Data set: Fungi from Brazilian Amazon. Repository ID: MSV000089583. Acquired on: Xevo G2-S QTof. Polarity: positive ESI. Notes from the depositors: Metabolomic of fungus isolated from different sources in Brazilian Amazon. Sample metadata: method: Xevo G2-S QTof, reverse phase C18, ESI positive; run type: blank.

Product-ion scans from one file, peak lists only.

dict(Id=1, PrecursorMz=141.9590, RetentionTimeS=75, msms=[(120.0238, 100.0), (102.0128, 61.3), (125.9847, 52.1), (100.9548, 14.4), (121.0259, 13.4), (118.9650, 9.3), (116.9898, 6.1), (122.0174, 6.1), (126.9910, 4.5), (102.0557, 3.6), (108.9507, 3.5), (113.9671, 3.5), (103.9637, 3.3), (113.9559, 3.3), (126.9537, 3.0), (131.9758, 3.0)])

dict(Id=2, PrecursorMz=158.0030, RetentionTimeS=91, msms=[(106.9923, 100.0), (125.9863, 27.4), (158.0028, 26.8), (125.0037, 21.9), (130.0094, 14.8), (120.0239, 11.9), (141.9586, 11.5), (113.9651, 10.8), (114.9690, 4.3), (128.9523, 4.1), (102.0150, 3.1), (144.0002, 2.9), (117.9350, 2.7), (128.0182, 2.6), (116.9788, 2.6), (135.9434, 2.4), (111.9868, 2.3), (130.9674, 2.2)])

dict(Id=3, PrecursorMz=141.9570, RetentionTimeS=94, msms=[(120.0232, 100.0), (102.0119, 24.3), (125.9840, 18.8), (125.9889, 8.4), (118.9651, 7.1), (113.9631, 7.0), (100.9562, 5.4), (102.9699, 5.1), (102.0222, 3.4), (121.9636, 3.0), (101.9610, 2.9), (130.0023, 2.9), (139.9854, 2.9), (103.0184, 2.7), (103.9607, 2.7), (121.1458, 2.7), (101.9549, 2.4), (120.0703, 2.4)])

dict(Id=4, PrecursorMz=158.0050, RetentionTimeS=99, msms=[(106.9941, 100.0), (120.0262, 98.6), (158.0062, 74.5), (130.0098, 58.7), (125.9876, 52.9), (128.9541, 41.0), (125.0053, 32.8), (113.9676, 15.6), (141.9611, 14.2), (121.0281, 11.8), (102.0148, 11.7), (102.9722, 11.6), (128.0226, 10.1), (114.9692, 9.9), (148.0218, 9.7), (102.0352, 9.4), (135.0261, 8.7), (114.0963, 8.3)])

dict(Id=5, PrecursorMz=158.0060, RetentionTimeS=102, msms=[(106.9954, 100.0), (158.0076, 27.9), (125.0061, 24.4), (125.9897, 17.7), (141.9625, 16.8), (120.0263, 14.6), (113.9674, 14.4), (130.0116, 10.5), (144.0007, 6.1), (116.9786, 4.7), (114.9773, 4.4), (128.9549, 4.0), (114.9715, 3.6), (135.9471, 3.5), (117.9363, 2.9), (135.9536, 2.5), (128.9501, 2.4), (102.9739, 2.2)])

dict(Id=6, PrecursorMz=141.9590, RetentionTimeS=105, msms=[(102.0134, 100.0), (120.0253, 99.3), (125.9871, 71.8), (113.9655, 26.7), (100.9574, 22.9), (102.9694, 17.5), (103.0184, 10.2), (118.9688, 8.7), (102.9760, 6.7), (117.9816, 5.5), (127.9790, 5.5), (139.0163, 5.0), (102.9545, 4.7), (122.9634, 4.7), (110.0098, 4.5), (126.9858, 4.5), (103.9527, 4.2), (121.0094, 4.2)])

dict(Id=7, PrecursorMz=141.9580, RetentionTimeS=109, msms=[(120.0233, 100.0), (125.9840, 54.8), (102.0110, 45.5), (102.9678, 17.9), (100.9555, 14.6), (128.0210, 14.0), (118.9621, 12.3), (118.9538, 7.5), (126.9567, 6.2), (118.9681, 5.3), (120.9588, 5.2), (130.0060, 4.9), (133.0155, 4.9), (126.0377, 4.7), (102.9772, 4.4), (119.9300, 4.4), (134.9148, 4.4)])

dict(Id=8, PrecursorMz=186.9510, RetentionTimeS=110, msms=[(125.9838, 100.0), (163.9367, 91.8), (149.9473, 33.3), (145.9265, 30.6), (141.9575, 27.4), (143.9931, 23.5), (149.9562, 13.1), (130.9595, 12.9), (153.9589, 11.6), (126.9857, 10.6), (135.9409, 10.6), (126.0047, 10.3), (114.9750, 10.1), (114.9687, 9.5), (147.9717, 8.7), (148.9662, 7.7), (130.0029, 7.1), (173.0146, 7.1)])

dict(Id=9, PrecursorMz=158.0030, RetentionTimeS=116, msms=[(141.9600, 100.0), (125.9871, 92.2), (120.0251, 86.4), (130.0099, 79.0), (158.0038, 71.4), (106.9936, 60.4), (148.0214, 35.3), (128.9508, 32.3), (125.0042, 18.0), (143.9964, 16.7), (130.9601, 16.3), (102.0183, 15.1), (102.9719, 12.8), (111.9888, 11.8), (113.9644, 11.2), (139.0233, 10.0), (118.0074, 9.1), (148.9748, 8.9)])

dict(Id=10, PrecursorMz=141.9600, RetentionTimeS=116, msms=[(120.0246, 100.0), (102.0147, 35.3), (125.9876, 25.0), (113.9647, 15.2), (128.0185, 8.2), (102.9723, 7.9), (110.0101, 7.9), (124.9995, 5.9), (136.0604, 3.8), (123.0032, 3.0), (120.9667, 2.8), (101.9563, 2.7), (118.9679, 2.7), (118.9724, 2.7), (140.0005, 2.7)])

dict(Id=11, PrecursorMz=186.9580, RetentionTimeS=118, msms=[(125.9859, 100.0), (145.9313, 77.1), (163.9416, 70.0), (149.9526, 41.1), (143.9966, 30.9), (121.0077, 27.5), (163.9663, 18.4), (173.0230, 17.7), (147.0250, 16.7), (142.9707, 14.6), (128.9498, 14.3), (141.9590, 13.9), (146.0564, 13.3), (105.0499, 12.6), (145.0227, 12.0), (135.9436, 11.6), (114.9682, 11.2), (121.0163, 11.2)])

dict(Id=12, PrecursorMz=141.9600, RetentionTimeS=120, msms=[(120.0229, 100.0), (102.0130, 29.1), (113.9654, 16.5), (125.9869, 9.0), (118.9699, 8.0), (102.9685, 6.4), (102.9611, 3.8), (104.1116, 3.1), (100.9535, 3.0), (126.9910, 2.7), (102.9742, 2.6), (103.0156, 2.4), (123.0001, 2.3), (120.9704, 2.2), (121.0100, 2.1), (121.0294, 2.1)])
